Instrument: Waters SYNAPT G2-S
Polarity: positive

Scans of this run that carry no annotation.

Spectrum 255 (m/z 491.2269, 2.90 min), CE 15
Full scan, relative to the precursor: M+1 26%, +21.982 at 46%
# above 50% of base peak
142.078, 143.086, 177.052, 226.969, 263.001, 265.036, 265.042, 266.044, 270.063, 315.144, 349.177, 395.178
# 20-50%
219.759, 314.138

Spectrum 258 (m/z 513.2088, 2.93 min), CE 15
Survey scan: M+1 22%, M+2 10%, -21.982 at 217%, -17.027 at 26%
# above 50% of base peak
139.008, 176.031, 184.054, 188.000, 207.047, 219.065, 236.020, 254.019, 333.928, 336.065, 341.130, 344.024, 362.071, 375.007

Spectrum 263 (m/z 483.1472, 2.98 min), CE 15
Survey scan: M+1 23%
# above 50% of base peak
308.185
# 20-50%
102.090, 151.095, 152.080, 226.018, 291.156, 299.210, 309.191, 311.184, 321.104
# 5-20%
164.070, 207.099, 248.040, 307.106

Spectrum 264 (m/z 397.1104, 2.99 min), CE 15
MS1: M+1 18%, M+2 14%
# above 50% of base peak
221.079
# 5-20%
215.041, 222.081
# below 5%
126.970, 141.054, 198.994, 203.076, 203.183, 204.835, 207.885, 221.012, 223.095, 272.084, 347.334

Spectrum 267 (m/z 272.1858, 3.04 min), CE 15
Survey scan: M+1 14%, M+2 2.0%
# above 50% of base peak
115.054, 148.912, 155.976, 171.045, 184.051, 184.990, 185.021, 186.055, 187.009, 201.086, 237.070, 254.079, 255.149, 257.031

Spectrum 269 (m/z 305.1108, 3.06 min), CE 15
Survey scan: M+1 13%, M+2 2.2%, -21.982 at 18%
# above 50% of base peak
103.052, 108.080, 125.970, 147.044, 163.010, 164.072, 195.073, 197.077, 202.894, 203.068, 213.108, 236.986, 250.900, 268.911

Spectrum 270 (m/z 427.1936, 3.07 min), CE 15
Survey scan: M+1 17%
# above 50% of base peak
117.071, 145.102, 175.116, 176.113, 191.015, 201.919, 251.126, 251.132, 253.179, 296.031
# 20-50%
137.000, 137.094, 152.988, 305.161

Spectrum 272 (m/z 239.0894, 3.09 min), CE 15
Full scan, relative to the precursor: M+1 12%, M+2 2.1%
# above 50% of base peak
124.991, 134.897, 145.041, 148.882, 149.098, 169.089, 190.219, 197.082
# 20-50%
127.053, 141.150, 156.106, 168.080, 180.156, 200.064

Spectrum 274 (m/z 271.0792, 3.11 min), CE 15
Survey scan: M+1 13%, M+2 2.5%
# above 50% of base peak
110.974, 234.038, 258.756
# 20-50%
130.933, 148.079, 148.971, 150.914, 152.063, 155.860, 157.077, 180.062, 180.083, 184.075, 244.134

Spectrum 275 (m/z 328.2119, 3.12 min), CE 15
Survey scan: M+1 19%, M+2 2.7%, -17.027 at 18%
# above 50% of base peak
113.008, 131.084, 172.110, 192.138, 202.977, 209.875, 212.029, 227.887, 275.118, 328.213
# 20-50%
136.087, 138.985, 196.054, 218.157

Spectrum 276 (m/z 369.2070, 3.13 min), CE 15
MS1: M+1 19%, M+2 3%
# above 50% of base peak
115.054, 205.002, 212.031, 249.044, 369.211
# 20-50%
109.981, 152.042, 175.110, 200.070, 213.087, 213.972, 231.037, 286.858, 289.046

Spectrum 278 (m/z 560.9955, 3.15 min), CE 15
# above 50% of base peak
118.083, 185.165, 256.211, 308.240, 328.201, 350.005, 385.131, 435.161, 442.267, 443.743, 504.801, 539.709, 543.322, 558.301

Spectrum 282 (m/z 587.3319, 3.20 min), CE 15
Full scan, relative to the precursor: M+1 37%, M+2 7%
# above 50% of base peak
104.994, 186.076, 310.944, 468.969, 480.222
# 20-50%
134.069, 187.145, 368.991, 369.202, 411.163, 413.156, 467.160, 525.169, 555.362

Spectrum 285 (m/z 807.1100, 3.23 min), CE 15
# above 50% of base peak
274.091, 759.703, 760.031, 760.045
# 20-50%
467.921, 631.325, 640.302, 694.320, 700.860, 702.694, 710.730, 727.928, 728.039, 788.154

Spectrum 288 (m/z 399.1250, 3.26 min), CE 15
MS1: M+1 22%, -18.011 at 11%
# above 50% of base peak
110.991, 207.068, 223.065, 223.093, 223.102, 225.078, 226.953, 237.021, 245.078, 260.949, 268.964, 300.919, 321.114, 342.819

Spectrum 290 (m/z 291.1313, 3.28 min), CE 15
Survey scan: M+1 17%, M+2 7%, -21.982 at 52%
# above 50% of base peak
174.828, 286.181, 291.127
# 20-50%
104.066, 124.040, 126.129, 144.091, 152.031, 160.201, 164.986, 234.870, 249.874, 264.082, 291.135

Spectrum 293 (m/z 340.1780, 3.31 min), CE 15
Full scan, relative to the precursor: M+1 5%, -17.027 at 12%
# above 50% of base peak
340.178
# 20-50%
100.969, 107.080, 107.086, 109.992, 115.057, 133.084, 175.042, 187.042, 197.132, 222.276, 223.066, 249.090, 281.046

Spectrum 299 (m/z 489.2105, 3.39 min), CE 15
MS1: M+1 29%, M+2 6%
# above 50% of base peak
316.155
# 20-50%
121.064, 152.107
# 5-20%
121.029, 145.101, 149.100, 152.112, 166.080, 239.056, 294.142, 314.139, 314.868, 317.159, 327.199

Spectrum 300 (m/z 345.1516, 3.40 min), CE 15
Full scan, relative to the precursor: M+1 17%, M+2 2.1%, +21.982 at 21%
# above 50% of base peak
345.152
# below 5%
107.059, 129.080, 130.065, 137.071, 160.057, 187.039, 190.981, 215.954, 243.114, 246.160, 251.143, 260.980, 269.971

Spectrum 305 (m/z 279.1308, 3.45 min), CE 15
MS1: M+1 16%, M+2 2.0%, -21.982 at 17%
# above 50% of base peak
118.034, 165.091, 176.086, 194.088, 201.046, 201.051, 202.049, 210.125
# 20-50%
106.064, 138.053, 168.080, 168.138, 174.032, 183.811

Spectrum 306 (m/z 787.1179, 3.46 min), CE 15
# above 50% of base peak
584.805, 727.155, 732.413, 733.058
# 20-50%
209.114, 228.961, 274.091, 376.026, 408.166, 621.765, 674.292, 707.577, 733.376, 733.711

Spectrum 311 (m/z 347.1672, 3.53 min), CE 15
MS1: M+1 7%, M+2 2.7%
# above 50% of base peak
111.985, 121.103, 131.074, 139.111, 177.999, 200.012, 204.832, 219.007, 225.057, 233.097
# 20-50%
143.087, 148.924, 187.232, 347.162

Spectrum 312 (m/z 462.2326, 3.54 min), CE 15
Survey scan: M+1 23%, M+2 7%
# above 50% of base peak
104.994, 156.934, 162.097, 181.050, 194.871, 201.980, 207.126, 239.081, 243.063, 243.143, 269.054, 286.202, 438.258, 446.330

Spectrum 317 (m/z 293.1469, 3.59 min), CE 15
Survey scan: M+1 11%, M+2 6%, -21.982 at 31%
# above 50% of base peak
137.060
# 20-50%
115.056, 121.049, 169.065, 177.023
# 5-20%
131.017, 145.981, 152.061, 165.059, 176.104, 218.049, 218.819, 253.046, 276.043

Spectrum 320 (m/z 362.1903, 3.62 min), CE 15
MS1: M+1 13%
# above 50% of base peak
362.190
# 5-20%
231.071, 242.304, 246.906, 263.725, 274.099, 294.076, 313.942, 324.355, 325.127, 328.657, 355.738
# below 5%
274.722, 304.079

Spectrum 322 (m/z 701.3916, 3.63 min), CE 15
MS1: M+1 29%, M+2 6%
# above 50% of base peak
701.391
# below 5%
303.127, 467.349, 633.092, 638.979, 670.295

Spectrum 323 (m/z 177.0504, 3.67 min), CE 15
# above 50% of base peak
106.075, 108.006, 116.972, 119.085, 133.064, 135.012, 136.022

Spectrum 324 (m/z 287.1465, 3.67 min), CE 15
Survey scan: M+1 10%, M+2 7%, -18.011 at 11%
# above 50% of base peak
153.020
# 20-50%
163.039
# 5-20%
117.031, 117.037, 128.108, 133.033, 135.045, 135.080, 145.029, 185.059
# below 5%
144.102, 151.113, 209.877, 262.114

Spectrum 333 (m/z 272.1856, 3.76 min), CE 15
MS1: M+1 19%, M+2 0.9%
# above 50% of base peak
109.984, 121.065, 127.055, 131.077, 132.905, 135.027, 143.088, 162.870, 167.050, 175.904, 192.138, 197.978, 202.135, 215.130

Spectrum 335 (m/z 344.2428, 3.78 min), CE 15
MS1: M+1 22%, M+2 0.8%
# above 50% of base peak
344.242
# 20-50%
105.072, 142.067, 144.103
# 5-20%
116.975, 123.120, 144.082, 145.108, 147.118, 153.957, 162.116, 203.015, 220.112, 267.034

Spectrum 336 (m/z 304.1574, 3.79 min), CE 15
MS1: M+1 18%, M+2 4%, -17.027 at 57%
# above 50% of base peak
137.083, 144.047, 145.101, 150.003, 152.904, 154.070, 172.028, 179.041, 199.148, 199.888, 201.166, 207.033, 227.879, 269.039

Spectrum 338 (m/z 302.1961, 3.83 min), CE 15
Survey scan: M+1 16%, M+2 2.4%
# above 50% of base peak
147.938, 302.197
# 20-50%
109.967, 116.984, 133.998, 146.033, 183.027, 212.933, 215.811, 223.045, 229.245, 252.314, 255.271, 264.286

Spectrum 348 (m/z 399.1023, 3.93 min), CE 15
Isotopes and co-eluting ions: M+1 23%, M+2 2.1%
# above 50% of base peak
222.126, 223.037, 225.110, 232.111, 232.841, 319.049, 352.268
# 20-50%
135.080, 180.022, 198.051, 212.063, 234.121, 254.048, 293.031

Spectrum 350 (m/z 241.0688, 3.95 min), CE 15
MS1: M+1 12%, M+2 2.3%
# above 50% of base peak
198.067
# 20-50%
115.054, 116.048, 118.064, 123.047, 134.064, 145.072, 150.915, 159.994, 168.843, 172.086, 174.975, 182.165
# 5-20%
180.906

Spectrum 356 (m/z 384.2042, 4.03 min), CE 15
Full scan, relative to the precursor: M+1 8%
# above 50% of base peak
384.202
# 20-50%
384.208
# 5-20%
107.087, 130.064, 133.105, 163.015, 172.084, 202.767, 203.213, 341.263, 355.004
# below 5%
133.091, 141.019, 340.761

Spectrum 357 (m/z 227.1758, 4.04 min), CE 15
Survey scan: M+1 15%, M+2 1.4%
# above 50% of base peak
130.898, 132.906, 144.895, 175.074, 190.933, 212.085, 222.129
# 20-50%
105.070, 149.906, 159.118, 168.916, 187.046, 187.124, 199.121

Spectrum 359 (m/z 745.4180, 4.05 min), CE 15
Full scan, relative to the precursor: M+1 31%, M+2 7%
# above 50% of base peak
745.418
# 5-20%
573.187
# below 5%
119.086, 199.025, 234.127, 305.072, 384.213, 501.116, 513.224, 539.916, 672.200, 677.421, 681.294, 722.801

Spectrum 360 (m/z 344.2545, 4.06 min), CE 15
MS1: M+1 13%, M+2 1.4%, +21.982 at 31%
# above 50% of base peak
105.071, 148.112, 151.107, 155.986, 165.057, 171.082, 180.094, 200.915, 225.060, 231.111, 233.128, 243.118, 302.999, 329.144

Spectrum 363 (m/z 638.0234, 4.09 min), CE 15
# above 50% of base peak
117.066, 144.079, 145.060, 186.085, 199.073, 214.081, 285.152, 303.173, 486.301, 492.165, 498.286, 543.324, 549.299, 613.366

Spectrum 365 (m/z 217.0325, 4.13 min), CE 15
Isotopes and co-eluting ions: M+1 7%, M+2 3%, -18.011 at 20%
# above 50% of base peak
115.055, 118.921, 119.085, 136.930, 147.007, 159.116
# 20-50%
116.953, 117.072, 129.074, 137.935, 197.087, 201.111, 202.079, 204.082

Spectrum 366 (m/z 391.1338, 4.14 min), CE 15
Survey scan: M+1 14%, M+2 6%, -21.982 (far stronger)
# above 50% of base peak
149.024, 391.133
# 20-50%
126.054, 150.984, 177.023, 185.091, 188.067, 194.941, 257.855, 270.137, 296.120, 331.667, 373.126
# 5-20%
178.993

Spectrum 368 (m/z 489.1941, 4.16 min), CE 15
# above 50% of base peak
313.164, 489.190
# 20-50%
196.127, 213.055, 289.176, 297.143, 331.146, 347.158, 384.922, 407.786, 428.455, 472.315, 487.669
# 5-20%
282.025

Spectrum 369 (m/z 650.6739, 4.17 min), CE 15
# above 50% of base peak
317.052, 372.691, 379.451, 417.162, 422.976, 497.921, 527.778, 538.521, 610.254, 626.659, 626.996, 641.012, 648.800, 650.672

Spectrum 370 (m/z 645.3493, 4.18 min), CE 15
# above 50% of base peak
645.348
# 20-50%
196.119, 211.926, 298.988
# 5-20%
194.082, 243.030, 255.054, 292.134, 315.153, 378.129, 391.133, 477.228, 487.685, 588.975

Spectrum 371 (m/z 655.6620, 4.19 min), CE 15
# above 50% of base peak
152.038, 219.141, 270.041, 290.061, 313.035, 456.133, 469.090, 480.211, 558.597, 565.250, 590.804, 596.630, 602.651, 646.333

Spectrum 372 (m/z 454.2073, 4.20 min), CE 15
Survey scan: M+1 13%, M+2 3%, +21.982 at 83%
# above 50% of base peak
278.176, 279.180
# 20-50%
209.049, 227.058
# 5-20%
191.040, 203.086, 233.074, 277.139, 277.177, 281.168, 295.130, 331.957, 372.200, 388.199

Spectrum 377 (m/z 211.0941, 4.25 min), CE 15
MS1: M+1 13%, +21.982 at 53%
# above 50% of base peak
103.052, 110.980, 127.074, 141.070, 154.904, 206.819
# 20-50%
101.940, 106.978, 107.073, 116.063, 131.083, 132.903, 142.078, 152.046

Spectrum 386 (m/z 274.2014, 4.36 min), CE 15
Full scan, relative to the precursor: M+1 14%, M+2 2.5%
# above 50% of base peak
131.109, 133.911, 144.103, 148.908, 149.007, 151.923, 166.921, 178.990, 195.914, 198.900, 219.761, 221.862, 222.741, 261.135

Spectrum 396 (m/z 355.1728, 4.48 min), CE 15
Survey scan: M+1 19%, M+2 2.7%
# above 50% of base peak
105.002, 112.020, 112.990, 133.105, 138.971, 148.991, 168.060, 185.025, 191.143, 269.111
# 20-50%
110.106, 152.987, 175.115, 298.124

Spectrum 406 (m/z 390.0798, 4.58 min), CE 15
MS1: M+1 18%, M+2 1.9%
# above 50% of base peak
117.059, 149.024, 203.041, 214.010, 241.946, 272.818
# 20-50%
103.053, 105.069, 148.982, 181.022, 213.073, 213.083, 256.057, 273.108

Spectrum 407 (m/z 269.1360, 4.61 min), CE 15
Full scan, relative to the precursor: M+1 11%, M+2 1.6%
# above 50% of base peak
102.049, 132.907, 149.909
# 20-50%
129.068, 130.048, 133.113, 149.098, 159.082, 185.028, 212.885, 217.032, 231.051, 232.851, 247.138

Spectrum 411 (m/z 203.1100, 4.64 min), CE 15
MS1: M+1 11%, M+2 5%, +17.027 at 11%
# above 50% of base peak
155.064, 159.116
# 20-50%
107.052, 116.952, 117.068, 118.922, 120.954, 129.072, 131.067, 143.047, 143.083, 147.046, 152.900, 162.101

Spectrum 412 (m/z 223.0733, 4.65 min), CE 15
# above 50% of base peak
108.903, 129.073, 139.969, 140.900, 144.946, 157.017
# 20-50%
134.993, 139.046, 149.902, 152.984, 153.931, 156.893, 167.086, 220.272

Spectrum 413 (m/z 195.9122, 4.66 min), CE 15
# above 50% of base peak
118.919, 128.059, 135.045, 139.052, 142.081, 144.091, 156.098
# 20-50%
107.087, 110.976, 113.964, 115.055, 123.083, 139.040, 185.021

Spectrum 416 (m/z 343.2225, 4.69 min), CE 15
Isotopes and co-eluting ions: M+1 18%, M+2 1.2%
# above 50% of base peak
343.225
# 20-50%
140.107, 144.101
# 5-20%
141.020, 151.919, 156.863, 162.972, 204.835, 243.895, 278.992, 285.351, 292.732, 309.739, 312.699

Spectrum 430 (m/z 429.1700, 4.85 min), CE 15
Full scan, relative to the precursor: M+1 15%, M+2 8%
# above 50% of base peak
304.081, 306.098
# 20-50%
162.091, 186.094, 305.088
# 5-20%
130.067, 144.080, 190.087, 215.088, 220.101, 258.082, 260.093, 305.094, 307.089

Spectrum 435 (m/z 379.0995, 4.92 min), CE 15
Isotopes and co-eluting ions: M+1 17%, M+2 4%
# above 50% of base peak
113.040, 129.104, 140.986, 161.100, 163.076, 190.006, 202.998, 219.039, 322.102, 379.100
# 20-50%
119.089, 133.104, 151.988, 203.064

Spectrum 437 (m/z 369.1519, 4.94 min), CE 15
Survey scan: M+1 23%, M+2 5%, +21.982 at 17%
# above 50% of base peak
132.906, 147.077, 183.123, 193.119, 238.008, 301.844, 369.157
# 20-50%
105.068, 137.057, 199.018, 232.018, 240.046, 250.012, 327.156

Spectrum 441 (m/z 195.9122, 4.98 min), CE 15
# above 50% of base peak
162.099, 169.132, 171.939
# 20-50%
119.901, 120.953, 141.072, 142.082, 153.065, 165.067, 167.056, 170.015, 174.869, 184.048

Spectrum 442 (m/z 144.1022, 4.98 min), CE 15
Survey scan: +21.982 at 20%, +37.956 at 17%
# above 50% of base peak
144.102
# 20-50%
115.052
# 5-20%
119.083, 127.056

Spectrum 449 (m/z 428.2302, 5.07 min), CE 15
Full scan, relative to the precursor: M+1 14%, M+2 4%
# above 50% of base peak
428.233
# 5-20%
174.002, 215.001, 304.082, 341.034
# below 5%
144.079, 177.059, 180.106, 187.097, 289.989, 306.095, 312.026, 359.044, 368.896

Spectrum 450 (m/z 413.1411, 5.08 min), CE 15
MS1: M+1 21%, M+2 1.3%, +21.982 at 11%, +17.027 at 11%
# above 50% of base peak
130.077, 139.992, 166.156, 189.088, 190.095, 194.045, 202.085, 224.098, 232.108, 239.115, 239.124, 265.954, 303.143
# 20-50%
299.049

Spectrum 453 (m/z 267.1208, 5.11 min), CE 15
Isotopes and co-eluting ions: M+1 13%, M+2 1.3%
# above 50% of base peak
227.124, 267.117
# 20-50%
132.905, 149.906, 152.985, 156.888, 160.080, 163.926, 173.924, 184.132, 200.985, 211.151, 224.045, 242.058

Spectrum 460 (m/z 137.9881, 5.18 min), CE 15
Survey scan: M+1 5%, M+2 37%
# above 50% of base peak
100.982

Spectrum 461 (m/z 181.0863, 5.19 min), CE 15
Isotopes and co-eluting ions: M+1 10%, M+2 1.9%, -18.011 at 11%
# above 50% of base peak
117.070, 129.068, 137.100
# 20-50%
106.066, 120.951, 136.063, 181.084

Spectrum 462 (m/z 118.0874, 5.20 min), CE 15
# above 50% of base peak
118.084

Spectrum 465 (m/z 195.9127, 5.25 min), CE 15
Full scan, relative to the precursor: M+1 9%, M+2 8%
# above 50% of base peak
111.044, 118.921, 134.094, 135.048, 158.978, 171.116
# 20-50%
115.055, 172.075

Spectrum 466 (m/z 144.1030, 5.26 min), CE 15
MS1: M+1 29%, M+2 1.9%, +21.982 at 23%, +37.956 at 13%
# above 50% of base peak
128.064, 144.105
# 20-50%
128.060

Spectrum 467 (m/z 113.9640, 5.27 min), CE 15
# above 50% of base peak
108.730

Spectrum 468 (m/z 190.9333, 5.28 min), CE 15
# above 50% of base peak
107.050, 109.992, 135.042, 135.048
# 20-50%
107.085, 117.071, 149.987

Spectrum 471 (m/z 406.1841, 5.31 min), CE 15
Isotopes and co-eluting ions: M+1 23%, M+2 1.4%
# above 50% of base peak
189.057, 233.027, 274.145
# 20-50%
115.057, 171.043, 193.030
# 5-20%
112.074, 143.050, 152.108, 163.039, 187.041, 189.051, 218.004, 275.145

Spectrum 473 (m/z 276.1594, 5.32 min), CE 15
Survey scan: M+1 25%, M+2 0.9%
# above 50% of base peak
132.903, 133.912, 201.046
# 20-50%
133.022, 149.906, 151.923, 195.911
# 5-20%
135.027, 149.930, 150.049, 173.052, 191.039, 202.054, 264.081

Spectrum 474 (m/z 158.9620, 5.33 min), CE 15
# above 50% of base peak
110.995, 117.070, 141.070, 146.073

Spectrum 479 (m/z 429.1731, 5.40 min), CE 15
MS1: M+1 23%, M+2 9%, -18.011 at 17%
# above 50% of base peak
304.079, 305.745
# 20-50%
101.028, 171.065, 174.096, 193.030, 198.892, 215.090, 253.141, 257.153, 288.151, 323.230, 364.753, 371.019

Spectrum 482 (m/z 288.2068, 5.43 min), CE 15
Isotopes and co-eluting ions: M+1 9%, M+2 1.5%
# above 50% of base peak
150.915, 151.150, 161.124, 184.891, 187.079, 195.033, 205.133, 210.874, 253.912, 257.719, 270.942, 283.843
# 20-50%
161.889, 184.134

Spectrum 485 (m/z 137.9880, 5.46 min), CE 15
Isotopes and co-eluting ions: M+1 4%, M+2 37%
# above 50% of base peak
137.105

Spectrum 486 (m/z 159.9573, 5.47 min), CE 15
# above 50% of base peak
103.006, 115.056, 119.090, 122.093

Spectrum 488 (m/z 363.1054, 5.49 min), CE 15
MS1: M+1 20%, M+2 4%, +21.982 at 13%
# above 50% of base peak
176.852, 228.161, 363.103
# 20-50%
107.981, 198.034, 207.971, 209.866, 210.047, 214.842, 247.096, 271.102, 282.842, 304.699, 342.212

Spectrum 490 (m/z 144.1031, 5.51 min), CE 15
# above 50% of base peak
128.061, 144.104
# 20-50%
129.068

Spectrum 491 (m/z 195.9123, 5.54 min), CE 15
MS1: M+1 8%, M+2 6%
# above 50% of base peak
120.942, 153.070, 171.114, 181.063, 182.078
# 20-50%
118.922, 128.066, 129.068, 157.101, 158.072, 167.085, 180.097

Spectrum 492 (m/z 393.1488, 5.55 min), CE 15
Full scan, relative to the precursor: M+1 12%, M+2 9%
# above 50% of base peak
203.988, 220.991, 278.024
# 20-50%
131.052, 141.001, 177.970, 194.027, 199.009, 220.023, 263.036, 263.080, 279.026, 284.138, 290.025

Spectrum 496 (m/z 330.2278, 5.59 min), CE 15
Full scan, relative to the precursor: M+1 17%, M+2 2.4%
# above 50% of base peak
115.056, 117.070, 120.081, 131.090, 132.996, 148.047, 220.176, 226.087, 249.830, 254.873, 264.958, 269.196, 273.151, 279.177

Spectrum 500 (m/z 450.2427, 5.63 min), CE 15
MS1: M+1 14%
# above 50% of base peak
450.246
# 5-20%
119.993, 164.857, 205.053, 208.875, 275.161, 410.654
# below 5%
169.205, 188.049, 275.146, 277.178, 385.847, 400.118, 404.016

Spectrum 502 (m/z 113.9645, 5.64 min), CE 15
# above 50% of base peak
106.432

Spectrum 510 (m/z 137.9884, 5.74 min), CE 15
# above 50% of base peak
115.055, 121.026

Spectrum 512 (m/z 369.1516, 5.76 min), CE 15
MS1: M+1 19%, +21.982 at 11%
# above 50% of base peak
126.860, 143.993, 195.139
# 20-50%
104.981, 145.066, 193.119, 198.142, 199.021, 201.893, 208.075, 299.061, 353.026, 365.170, 369.148

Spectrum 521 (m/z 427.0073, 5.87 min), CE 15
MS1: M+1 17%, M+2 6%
# above 50% of base peak
304.082
# 20-50%
305.087
# 5-20%
131.076, 144.080, 214.090, 251.126
# below 5%
142.065, 163.097, 168.080, 190.092, 211.079, 242.077, 245.064, 347.050

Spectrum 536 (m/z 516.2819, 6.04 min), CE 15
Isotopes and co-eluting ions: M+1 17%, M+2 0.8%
# above 50% of base peak
516.283
# below 5%
153.951, 193.832, 231.140, 257.789, 332.908, 341.149, 356.097, 367.140, 384.403, 387.660, 391.102, 459.955, 462.317

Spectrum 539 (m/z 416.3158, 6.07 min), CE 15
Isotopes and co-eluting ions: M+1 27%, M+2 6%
# above 50% of base peak
416.315
# 20-50%
119.053, 123.117, 171.118, 175.151, 208.966, 238.086, 274.135, 292.117, 294.138, 301.149, 316.121, 385.114, 401.168

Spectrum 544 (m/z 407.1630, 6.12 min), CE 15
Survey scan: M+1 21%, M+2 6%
# above 50% of base peak
329.102
# 20-50%
235.129, 268.074, 299.055
# 5-20%
109.029, 193.032, 267.066, 276.065, 285.072, 285.080, 295.061, 313.074, 314.077, 330.104

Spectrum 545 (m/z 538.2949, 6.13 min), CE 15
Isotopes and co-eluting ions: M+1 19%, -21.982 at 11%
# above 50% of base peak
538.301
# 20-50%
175.082, 250.046
# 5-20%
117.074, 235.001, 235.115, 277.021, 327.393, 363.851, 364.189, 392.058, 446.654, 464.900, 472.190
